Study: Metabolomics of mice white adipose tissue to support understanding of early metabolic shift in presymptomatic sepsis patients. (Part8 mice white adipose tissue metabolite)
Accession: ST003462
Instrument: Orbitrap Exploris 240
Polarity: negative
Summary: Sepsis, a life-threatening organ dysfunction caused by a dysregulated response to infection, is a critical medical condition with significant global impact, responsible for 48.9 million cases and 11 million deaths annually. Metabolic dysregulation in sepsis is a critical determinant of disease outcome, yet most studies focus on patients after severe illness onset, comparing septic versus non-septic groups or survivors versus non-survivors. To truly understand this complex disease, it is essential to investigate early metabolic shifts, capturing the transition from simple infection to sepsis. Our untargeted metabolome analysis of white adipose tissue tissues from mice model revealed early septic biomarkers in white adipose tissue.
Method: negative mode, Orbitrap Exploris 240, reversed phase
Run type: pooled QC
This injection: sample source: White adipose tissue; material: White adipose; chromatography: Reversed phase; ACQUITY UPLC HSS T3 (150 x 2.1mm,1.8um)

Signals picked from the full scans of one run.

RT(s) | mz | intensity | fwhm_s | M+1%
692 | 248.922 | 4.6e4 | 39 | -
692 | 372.901 | 3.7e4 | 14 | -
692 | 216.870 | 3.7e4 | 14 | -
692 | 550.800 | 3.4e4 | 22 | -
692 | 123.911 | 3.3e4 | 33 | -
693 | 494.816 | 3.6e4 | 5 | -
693 | 669.749 | 4.4e4 | 139 | -
693 | 166.994 | 3.8e4 | 51 | -
693 | 488.778 | 3.3e4 | 16 | -
694 | 263.866 | 4.7e4 | 74 | -
694 | 327.906 | 4.1e4 | 77 | -
694 | 394.817 | 3.8e4 | 18 | -
694 | 89.941 | 3.6e4 | 15 | -
694 | 450.843 | 3.5e4 | 5 | -
695 | 219.951 | 1.0e5 | 9 | -
695 | 256.921 | 4.1e4 | 33 | -
695 | 343.893 | 3.6e4 | 6 | -
695 | 426.103 | 3.2e4 | 5 | -
695 | 165.894 | 3.1e4 | 13 | -
695 | 223.901 | 1.3e5 | 20 | -
695 | 102.934 | 7.2e4 | 7 | -
695 | 271.228 | 4.7e4 | 5 | -
695 | 251.938 | 3.5e4 | 20 | -
696 | 175.962 | 6.5e4 | 11 | -
696 | 544.818 | 4.4e4 | 69 | -
696 | 515.823 | 4.1e4 | 47 | -
696 | 328.890 | 4.1e4 | 11 | -
696 | 302.874 | 3.4e4 | 42 | -
696 | 146.884 | 3.4e4 | 9 | -
698 | 187.098 | 3.9e4 | 13 | -
698 | 362.941 | 5.7e4 | 18 | -
698 | 241.914 | 4.0e4 | 14 | -
698 | 342.854 | 4.0e4 | 46 | -
698 | 314.848 | 4.0e4 | 8 | -
698 | 133.904 | 3.8e4 | 76 | -
698 | 209.918 | 3.2e4 | 8 | -
699 | 256.868 | 3.5e4 | 9 | -
699 | 407.878 | 3.4e4 | 9 | -
700 | 218.952 | 4.2e4 | 71 | -
700 | 673.742 | 3.7e4 | 18 | -
700 | 238.858 | 3.3e4 | 47 | -
700 | 285.853 | 3.9e4 | 12 | -
700 | 174.952 | 3.7e4 | 22 | -
700 | 86.947 | 3.6e4 | 6 | -
700 | 201.867 | 3.5e4 | 22 | -
700 | 365.884 | 3.2e4 | 5 | -
701 | 339.233 | 4.8e4 | 4 | -
701 | 131.944 | 3.3e4 | 20 | -
702 | 102.933 | 8.1e4 | 3 | -
702 | 414.851 | 3.7e4 | 16 | -
702 | 219.951 | 1.1e5 | 9 | -
702 | 339.858 | 3.2e4 | 6 | -
702 | 450.842 | 3.1e4 | 11 | -
703 | 147.939 | 3.8e4 | 37 | -
703 | 117.000 | 3.7e4 | 8 | -
703 | 302.874 | 3.6e4 | 11 | -
704 | 274.960 | 4.7e4 | 119 | -
704 | 170.833 | 3.6e4 | 9 | -
704 | 535.807 | 3.1e4 | 11 | -
704 | 320.834 | 4.3e4 | 6 | -
704 | 398.887 | 3.8e4 | 21 | -
705 | 102.934 | 7.1e4 | 7 | -
705 | 678.797 | 3.5e4 | 16 | -
705 | 530.793 | 3.2e4 | 7 | -
706 | 670.029 | 7.2e4 | 5 | -
706 | 159.887 | 3.9e4 | 50 | -
706 | 355.849 | 3.4e4 | 7 | -
706 | 680.058 | 9.1e4 | 5 | 56
706 | 517.780 | 3.9e4 | 4 | -
706 | 176.949 | 3.4e4 | 11 | -
706 | 750.722 | 3.2e4 | 5 | -
707 | 219.950 | 9.9e4 | 7 | -
707 | 437.814 | 3.8e4 | 21 | -
707 | 214.880 | 3.5e4 | 26 | -
707 | 276.896 | 3.4e4 | 16 | -
707 | 244.884 | 3.3e4 | 6 | -
708 | 616.769 | 4.2e4 | 9 | -
708 | 483.792 | 3.6e4 | 20 | -
708 | 189.940 | 3.2e4 | 6 | -
708 | 384.874 | 4.0e4 | 6 | -
708 | 744.784 | 3.3e4 | 8 | -
710 | 417.849 | 3.6e4 | 13 | -
710 | 184.890 | 4.1e4 | 59 | -
710 | 306.908 | 3.9e4 | 34 | -
711 | 241.914 | 7.1e4 | 10 | -
711 | 165.844 | 5.3e4 | 36 | -
711 | 142.929 | 3.6e4 | 7 | -
711 | 284.878 | 3.5e4 | 16 | -
711 | 128.871 | 3.2e4 | 9 | -
712 | 660.824 | 4.8e4 | 147 | -
712 | 333.865 | 3.7e4 | 28 | -
712 | 130.984 | 3.4e4 | 19 | -
712 | 318.891 | 3.3e4 | 7 | -
712 | 260.902 | 3.4e4 | 5 | -
712 | 340.203 | 3.3e4 | 5 | -
713 | 89.941 | 3.3e4 | 10 | -
713 | 602.765 | 3.1e4 | 4 | -
714 | 219.951 | 1.1e5 | 6 | -
714 | 173.876 | 3.3e4 | 15 | -
714 | 539.825 | 3.3e4 | 12 | -
714 | 403.849 | 3.7e4 | 10 | -
714 | 598.855 | 3.2e4 | 7 | -
715 | 266.896 | 3.8e4 | 49 | -
715 | 204.974 | 3.7e4 | 39 | -
715 | 186.934 | 3.5e4 | 16 | -
715 | 262.858 | 3.2e4 | 6 | -
716 | 330.827 | 3.8e4 | 7 | -
716 | 162.933 | 3.7e4 | 12 | -
716 | 522.777 | 3.3e4 | 20 | -
716 | 223.901 | 1.1e5 | 9 | -
716 | 200.859 | 1.1e5 | 4 | -
716 | 312.836 | 7.0e4 | 7 | -
716 | 83.931 | 5.3e4 | 11 | -
716 | 127.942 | 5.0e4 | 30 | -
716 | 158.939 | 4.8e4 | 132 | -
716 | 178.961 | 3.8e4 | 8 | -
716 | 464.164 | 3.8e4 | 35 | -
716 | 222.841 | 3.6e4 | 8 | -
716 | 170.833 | 3.6e4 | 24 | -
716 | 131.944 | 3.4e4 | 13 | -
717 | 511.828 | 7.6e4 | 35 | -
717 | 556.817 | 4.7e4 | 17 | -
717 | 299.825 | 4.0e4 | 12 | -
717 | 766.695 | 3.9e4 | 28 | -
717 | 187.098 | 3.6e4 | 9 | -
717 | 141.936 | 3.3e4 | 20 | -
717 | 579.812 | 3.3e4 | 9 | -
718 | 219.950 | 9.0e4 | 6 | -
718 | 657.749 | 5.5e4 | 38 | -
718 | 199.894 | 4.0e4 | 14 | -
718 | 414.851 | 3.4e4 | 11 | -
718 | 538.826 | 3.5e4 | 11 | -
718 | 480.793 | 3.2e4 | 11 | -
719 | 191.932 | 6.7e4 | 29 | -
719 | 515.823 | 4.5e4 | 36 | -
719 | 104.929 | 4.3e4 | 40 | -
719 | 330.899 | 3.7e4 | 12 | -
720 | 223.901 | 1.3e5 | 16 | -
720 | 498.785 | 6.6e4 | 157 | -
720 | 212.921 | 5.5e4 | 53 | -
720 | 538.801 | 4.3e4 | 47 | -
720 | 404.954 | 3.7e4 | 11 | -
720 | 594.838 | 3.4e4 | 10 | -
721 | 102.934 | 8.3e4 | 14 | -
721 | 178.904 | 4.2e4 | 37 | -
721 | 507.876 | 3.9e4 | 13 | -
722 | 394.818 | 4.0e4 | 6 | -
722 | 355.849 | 3.5e4 | 8 | -
722 | 101.981 | 4.6e4 | 51 | -
722 | 324.846 | 3.5e4 | 14 | -
722 | 344.864 | 3.3e4 | 4 | -
722 | 237.959 | 3.1e4 | 7 | -
723 | 325.907 | 4.1e4 | 80 | -
723 | 181.907 | 3.5e4 | 10 | -
723 | 553.876 | 3.2e4 | 3 | -
723 | 356.130 | 4.7e4 | 4 | -
723 | 406.862 | 4.2e4 | 102 | -
723 | 231.871 | 3.9e4 | 24 | -
723 | 124.891 | 3.7e4 | 21 | -
723 | 100.905 | 3.4e4 | 7 | -
723 | 347.841 | 3.3e4 | 26 | -
724 | 463.890 | 3.9e4 | 16 | -
724 | 348.839 | 3.6e4 | 64 | -
724 | 246.908 | 3.3e4 | 6 | -
724 | 535.807 | 3.3e4 | 9 | -
725 | 302.874 | 3.9e4 | 21 | -
725 | 162.934 | 3.4e4 | 7 | -
725 | 114.949 | 3.3e4 | 11 | -
725 | 451.808 | 3.2e4 | 15 | -
725 | 219.951 | 1.0e5 | 6 | -
725 | 216.870 | 4.4e4 | 31 | -
725 | 146.884 | 4.2e4 | 30 | -
725 | 611.718 | 3.5e4 | 11 | -
725 | 187.097 | 3.3e4 | 12 | -
726 | 474.781 | 4.6e4 | 98 | -
726 | 766.695 | 4.1e4 | 11 | -
727 | 617.768 | 3.2e4 | 24 | -
727 | 274.960 | 4.1e4 | 43 | -
727 | 305.871 | 3.3e4 | 9 | -
728 | 270.971 | 5.2e4 | 32 | -
728 | 426.829 | 4.6e4 | 22 | -
728 | 147.942 | 3.4e4 | 7 | -
729 | 598.854 | 4.1e4 | 29 | -
729 | 102.933 | 8.0e4 | 5 | -
730 | 157.863 | 3.3e4 | 28 | -
731 | 219.951 | 9.2e4 | 5 | -
731 | 259.872 | 4.3e4 | 4 | -
731 | 285.853 | 4.0e4 | 24 | -
731 | 173.876 | 3.8e4 | 28 | -
731 | 176.949 | 3.7e4 | 5 | -
731 | 171.947 | 3.3e4 | 11 | -
731 | 690.749 | 3.7e4 | 34 | -
731 | 320.834 | 3.5e4 | 15 | -
731 | 365.884 | 3.4e4 | 28 | -
732 | 538.826 | 3.8e4 | 17 | -
733 | 790.697 | 3.7e4 | 16 | -
733 | 541.824 | 3.4e4 | 19 | -
733 | 233.890 | 4.6e4 | 196 | -
733 | 556.720 | 3.4e4 | 10 | -
733 | 466.795 | 3.3e4 | 8 | -
734 | 219.951 | 9.6e4 | 9 | -
734 | 452.923 | 3.6e4 | 37 | -
734 | 290.890 | 3.4e4 | 17 | -
734 | 256.868 | 3.2e4 | 16 | -
735 | 747.692 | 5.3e4 | 28 | -
735 | 672.780 | 4.6e4 | 56 | -
735 | 346.863 | 4.6e4 | 57 | -
735 | 251.915 | 3.4e4 | 9 | -
735 | 860.677 | 3.3e4 | 12 | -
735 | 188.888 | 4.1e4 | 18 | -
735 | 756.741 | 4.0e4 | 22 | -
735 | 228.897 | 3.4e4 | 11 | -
735 | 778.711 | 3.3e4 | 22 | -
735 | 117.000 | 3.2e4 | 15 | -
736 | 414.851 | 3.8e4 | 27 | -
736 | 256.921 | 3.3e4 | 12 | -
736 | 526.774 | 3.2e4 | 8 | -
737 | 616.768 | 3.6e4 | 14 | -
737 | 314.848 | 3.5e4 | 5 | -
737 | 594.838 | 3.3e4 | 7 | -
738 | 507.876 | 3.8e4 | 13 | -
738 | 100.953 | 3.2e4 | 8 | -
739 | 102.934 | 7.4e4 | 9 | -
739 | 223.901 | 1.4e5 | 13 | -
739 | 141.936 | 4.5e4 | 31 | -
739 | 182.902 | 3.9e4 | 115 | -
739 | 174.952 | 3.2e4 | 16 | -
739 | 147.935 | 3.2e4 | 11 | -
741 | 175.962 | 7.0e4 | 22 | -
741 | 385.164 | 4.2e4 | 5 | -
741 | 114.949 | 4.1e4 | 13 | -
741 | 450.842 | 3.6e4 | 42 | -
741 | 394.817 | 3.5e4 | 9 | -
741 | 398.887 | 3.3e4 | 11 | -
741 | 530.792 | 3.2e4 | 9 | -
742 | 172.894 | 4.2e4 | 30 | -
743 | 166.994 | 4.4e4 | 27 | -
743 | 535.807 | 3.3e4 | 12 | -
743 | 244.884 | 3.2e4 | 9 | -
743 | 576.863 | 4.4e4 | 93 | -
744 | 219.951 | 9.7e4 | 3 | -
744 | 102.934 | 7.3e4 | 7 | -
744 | 136.906 | 3.6e4 | 37 | -
744 | 186.934 | 3.3e4 | 13 | -
744 | 276.896 | 3.2e4 | 25 | -
745 | 206.855 | 4.2e4 | 30 | -
745 | 594.839 | 3.8e4 | 5 | -
745 | 541.824 | 3.7e4 | 14 | -
745 | 256.867 | 3.6e4 | 11 | -
745 | 187.097 | 3.4e4 | 11 | -
745 | 630.764 | 3.3e4 | 5 | -
745 | 132.923 | 4.1e4 | 56 | -
746 | 348.839 | 3.7e4 | 21 | -
746 | 214.926 | 3.2e4 | 9 | -
747 | 219.950 | 1.1e5 | 9 | -
747 | 259.872 | 4.7e4 | 15 | -
747 | 464.164 | 4.3e4 | 11 | -
747 | 142.929 | 3.7e4 | 7 | -
747 | 130.984 | 3.1e4 | 8 | -
747 | 102.934 | 7.6e4 | 7 | -
747 | 309.857 | 5.1e4 | 128 | -
747 | 672.780 | 4.7e4 | 36 | -
747 | 228.897 | 3.6e4 | 4 | -
747 | 679.705 | 3.5e4 | 13 | -
747 | 89.941 | 3.3e4 | 24 | -
748 | 162.934 | 3.7e4 | 38 | -
748 | 320.834 | 3.4e4 | 17 | -
748 | 248.922 | 3.4e4 | 20 | -
748 | 123.911 | 3.3e4 | 15 | -
749 | 223.901 | 1.2e5 | 20 | -
750 | 426.829 | 4.2e4 | 23 | -
750 | 219.951 | 1.0e5 | 7 | -
750 | 146.884 | 3.6e4 | 16 | -
750 | 397.138 | 3.2e4 | 10 | -
751 | 544.818 | 4.9e4 | 28 | -
751 | 519.778 | 3.7e4 | 43 | -
752 | 556.817 | 4.6e4 | 79 | -
752 | 101.981 | 3.9e4 | 23 | -
752 | 488.808 | 3.2e4 | 5 | -
752 | 452.923 | 3.2e4 | 10 | -
752 | 257.919 | 4.9e4 | 16 | -
752 | 816.710 | 3.4e4 | 7 | -
752 | 550.799 | 3.3e4 | 28 | -
752 | 343.893 | 3.2e4 | 15 | -
753 | 218.868 | 3.9e4 | 16 | -
753 | 256.868 | 3.3e4 | 12 | -
754 | 518.831 | 5.4e4 | 45 | -
754 | 608.736 | 4.0e4 | 7 | -
754 | 598.854 | 3.9e4 | 26 | -
754 | 314.848 | 3.6e4 | 5 | -
754 | 318.891 | 3.6e4 | 8 | -
754 | 384.874 | 5.6e4 | 45 | -
754 | 463.890 | 3.5e4 | 6 | -
754 | 617.767 | 3.3e4 | 9 | -
754 | 187.873 | 3.2e4 | 5 | -
756 | 464.803 | 4.9e4 | 296 | -
756 | 860.678 | 3.2e4 | 16 | -
756 | 193.997 | 3.1e4 | 5 | -
756 | 200.859 | 1.1e5 | 8 | -
756 | 235.827 | 3.9e4 | 7 | -
756 | 328.891 | 3.2e4 | 10 | -
757 | 616.769 | 4.1e4 | 13 | -
757 | 119.033 | 3.8e4 | 14 | -
758 | 176.949 | 3.8e4 | 14 | -
758 | 262.858 | 3.3e4 | 21 | -
758 | 402.851 | 3.3e4 | 8 | -
758 | 130.984 | 3.2e4 | 27 | -
758 | 219.951 | 1.2e5 | 11 | -
759 | 212.921 | 6.7e4 | 37 | -
759 | 209.919 | 4.7e4 | 6 | -
759 | 417.850 | 3.7e4 | 25 | -
759 | 594.838 | 3.3e4 | 9 | -
760 | 333.864 | 3.5e4 | 8 | -
760 | 679.705 | 3.2e4 | 4 | -
760 | 355.849 | 3.8e4 | 35 | -
760 | 218.952 | 3.6e4 | 12 | -
761 | 127.942 | 5.8e4 | 78 | -
761 | 174.952 | 3.7e4 | 11 | -
761 | 147.935 | 3.6e4 | 18 | -
762 | 101.981 | 4.0e4 | 11 | -
762 | 324.908 | 3.6e4 | 28 | -
762 | 204.974 | 3.4e4 | 31 | -
762 | 206.855 | 3.3e4 | 14 | -
762 | 327.906 | 3.2e4 | 18 | -
763 | 102.934 | 7.7e4 | 6 | -
763 | 131.944 | 3.5e4 | 11 | -
763 | 147.942 | 3.4e4 | 11 | -
763 | 722.793 | 3.2e4 | 10 | -
764 | 149.004 | 5.7e4 | 193 | -
764 | 426.829 | 3.9e4 | 24 | -
764 | 104.929 | 3.4e4 | 3 | -
764 | 175.961 | 5.8e4 | 11 | -
764 | 216.870 | 4.1e4 | 35 | -
765 | 340.203 | 3.9e4 | 9 | -
766 | 305.870 | 4.0e4 | 45 | -
766 | 187.889 | 3.9e4 | 99 | -
766 | 744.784 | 3.5e4 | 10 | -
766 | 394.818 | 3.3e4 | 17 | -
766 | 556.720 | 3.8e4 | 34 | -
766 | 481.792 | 3.5e4 | 5 | -
767 | 157.863 | 3.3e4 | 14 | -
767 | 404.954 | 3.2e4 | 6 | -
768 | 159.887 | 4.4e4 | 37 | -
768 | 515.823 | 4.3e4 | 42 | -
768 | 330.899 | 3.7e4 | 6 | -
768 | 541.823 | 3.5e4 | 11 | -
768 | 228.897 | 3.5e4 | 10 | -
768 | 256.921 | 3.4e4 | 12 | -
768 | 302.874 | 4.1e4 | 14 | -
769 | 219.951 | 1.0e5 | 8 | -
769 | 466.796 | 3.7e4 | 15 | -
769 | 372.900 | 3.5e4 | 6 | -
769 | 290.890 | 3.4e4 | 11 | -
770 | 517.780 | 4.6e4 | 26 | -
770 | 365.884 | 4.2e4 | 34 | -
770 | 289.895 | 4.0e4 | 67 | -
770 | 146.884 | 3.4e4 | 22 | -
770 | 136.906 | 3.4e4 | 34 | -
770 | 748.725 | 4.0e4 | 5 | -
770 | 617.768 | 3.9e4 | 7 | -
770 | 669.749 | 3.6e4 | 40 | -
771 | 251.938 | 4.4e4 | 95 | -
772 | 318.798 | 4.8e4 | 73 | -
772 | 248.922 | 3.8e4 | 7 | -
772 | 218.867 | 3.6e4 | 6 | -
772 | 553.876 | 3.3e4 | 28 | -
772 | 102.934 | 8.0e4 | 9 | -
772 | 462.877 | 7.3e4 | 12 | -
772 | 166.994 | 5.0e4 | 38 | -
772 | 598.780 | 4.0e4 | 6 | -
772 | 860.678 | 4.0e4 | 12 | -
772 | 202.929 | 3.8e4 | 9 | -
772 | 483.792 | 3.3e4 | 5 | -
773 | 191.932 | 5.6e4 | 26 | -
773 | 250.884 | 5.1e4 | 72 | -
773 | 463.890 | 3.8e4 | 8 | -
773 | 161.885 | 3.3e4 | 7 | -
773 | 398.887 | 3.3e4 | 11 | -
774 | 550.799 | 4.0e4 | 8 | -
774 | 402.851 | 3.3e4 | 9 | -
775 | 223.901 | 1.1e5 | 9 | -
775 | 793.691 | 4.1e4 | 132 | -
775 | 271.874 | 3.7e4 | 29 | -
775 | 181.908 | 3.5e4 | 11 | -
775 | 678.796 | 3.2e4 | 7 | -
775 | 557.871 | 3.8e4 | 18 | -
775 | 778.712 | 3.2e4 | 9 | -
776 | 208.977 | 3.6e4 | 11 | -
776 | 186.934 | 3.6e4 | 45 | -
776 | 126.905 | 3.3e4 | 11 | -
776 | 100.953 | 3.1e4 | 5 | -
777 | 132.923 | 3.4e4 | 11 | -
777 | 214.880 | 3.8e4 | 7 | -
777 | 481.793 | 3.8e4 | 7 | -
777 | 214.926 | 3.4e4 | 15 | -
777 | 594.838 | 3.3e4 | 17 | -
777 | 203.074 | 3.2e4 | 6 | -
778 | 302.874 | 4.8e4 | 9 | -
778 | 165.844 | 4.0e4 | 91 | -
778 | 535.807 | 3.8e4 | 46 | -
